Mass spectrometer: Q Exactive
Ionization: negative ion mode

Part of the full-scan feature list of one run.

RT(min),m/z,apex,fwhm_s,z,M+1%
8.77,315.021,8.5e4,4,-,-
8.77,277.145,7.1e4,4,-,-
8.77,227.202,6.8e4,18,-,-
8.77,487.040,6.1e4,13,-,-
8.77,364.119,5.9e4,10,-,-
8.77,418.996,5.7e4,6,-,-
8.77,273.025,5.4e4,4,-,-
8.77,250.145,4.9e4,9,-,-
8.77,393.137,4.6e4,9,-,-
8.77,238.007,4.5e4,4,-,-
8.79,323.080,5.7e4,17,-,-
8.80,177.041,2.1e5,27,-,-
8.80,114.020,1.6e5,31,-,-
8.80,367.070,1.5e5,14,-,-
8.80,154.015,1.3e5,22,-,-
8.80,114.056,1.1e5,19,-,-
8.80,237.125,8.8e4,5,-,-
8.80,309.103,6.6e4,9,-,-
8.80,233.155,5.7e4,15,-,-
8.80,293.076,4.8e4,15,-,-
8.80,276.045,4.7e4,4,-,-
8.80,243.084,4.6e4,10,-,-
8.82,448.123,2.3e5,12,-,-
8.82,466.134,1.2e5,13,-,-
8.82,294.084,5.2e4,16,-,-
8.82,110.025,4.6e5,38,-,-
8.82,145.063,3.6e5,9,-,-
8.82,441.070,3.2e5,25,-,-
8.82,135.074,3.0e5,9,-,-
8.82,88.041,3.0e5,15,-,-
8.82,92.048,2.3e5,13,-,-
8.82,73.029,1.6e5,21,-,-
8.82,125.025,1.2e5,24,-,-
8.82,244.986,7.9e4,7,-,-
8.82,279.180,7.7e4,4,-,-
8.82,353.037,6.5e4,30,-,-
8.82,686.104,5.5e4,3,-,-
8.82,230.987,5.3e4,10,-,-
8.82,497.096,5.1e4,7,-,-
8.82,358.016,5.0e4,4,-,-
8.82,230.003,4.9e4,7,-,-
8.82,326.074,4.6e4,4,-,-
8.85,439.149,6.3e5,12,1,20
8.85,134.989,3.7e5,10,-,-
8.85,331.073,3.4e5,20,1,13
8.85,239.004,1.6e5,21,-,-
8.85,162.013,1.2e5,15,-,-
8.85,143.108,1.2e5,19,-,-
8.85,179.056,1.1e5,21,-,-
8.85,115.040,1.0e5,19,-,-
8.85,199.171,9.7e4,13,-,-
8.85,233.067,9.4e4,22,-,-
8.85,144.002,9.3e4,16,-,-
8.85,112.999,7.6e4,22,-,-
8.85,217.036,7.1e4,6,-,-
8.85,137.025,7.0e4,16,-,-
8.85,90.028,5.3e4,6,-,-
8.85,345.068,5.2e4,9,-,-
8.85,435.095,5.1e4,4,-,-
8.85,344.980,4.8e4,9,-,-
8.87,369.086,4.8e5,9,-,-
8.87,337.058,3.8e5,10,1,15
8.87,289.045,5.2e4,7,-,-
8.87,316.118,4.6e4,13,-,-
8.87,112.988,5.9e5,19,-,-
8.87,74.025,2.0e5,30,-,-
8.87,145.004,1.6e5,6,-,-
8.87,130.999,1.4e5,24,-,-
8.87,235.046,1.4e5,18,-,-
8.87,384.051,1.4e5,21,-,-
8.87,413.075,1.3e5,15,-,-
8.87,665.123,1.3e5,14,-,-
8.87,387.079,1.3e5,6,1,9
8.87,343.035,1.3e5,9,-,-
8.87,230.031,1.3e5,7,-,-
8.87,191.029,8.9e4,6,-,-
8.87,118.999,7.8e4,18,-,-
8.87,333.063,7.8e4,16,-,-
8.87,409.100,7.6e4,25,-,-
8.87,81.046,7.0e4,7,-,-
8.87,410.063,5.8e4,4,-,-
8.87,317.050,5.5e4,12,-,-
8.89,289.068,1.6e5,13,-,-
8.89,348.075,5.5e4,15,-,-
8.90,127.999,3.1e5,27,-,-
8.90,157.124,1.8e5,22,-,-
8.90,357.068,1.8e5,15,1,7
8.90,368.089,1.4e5,9,-,-
8.90,118.015,1.3e5,24,-,-
8.90,91.022,1.2e5,21,-,-
8.90,188.020,1.1e5,15,-,-
8.90,80.965,8.4e4,13,-,-
8.90,397.081,5.4e4,12,-,-
8.90,146.046,5.3e4,13,-,-
8.90,363.074,5.0e4,4,-,-
8.90,273.073,4.8e4,9,-,-
8.90,439.055,4.7e4,15,-,-
8.90,384.079,4.5e4,4,-,-
8.92,379.051,4.8e4,9,-,-
8.92,664.121,5.9e5,13,-,-
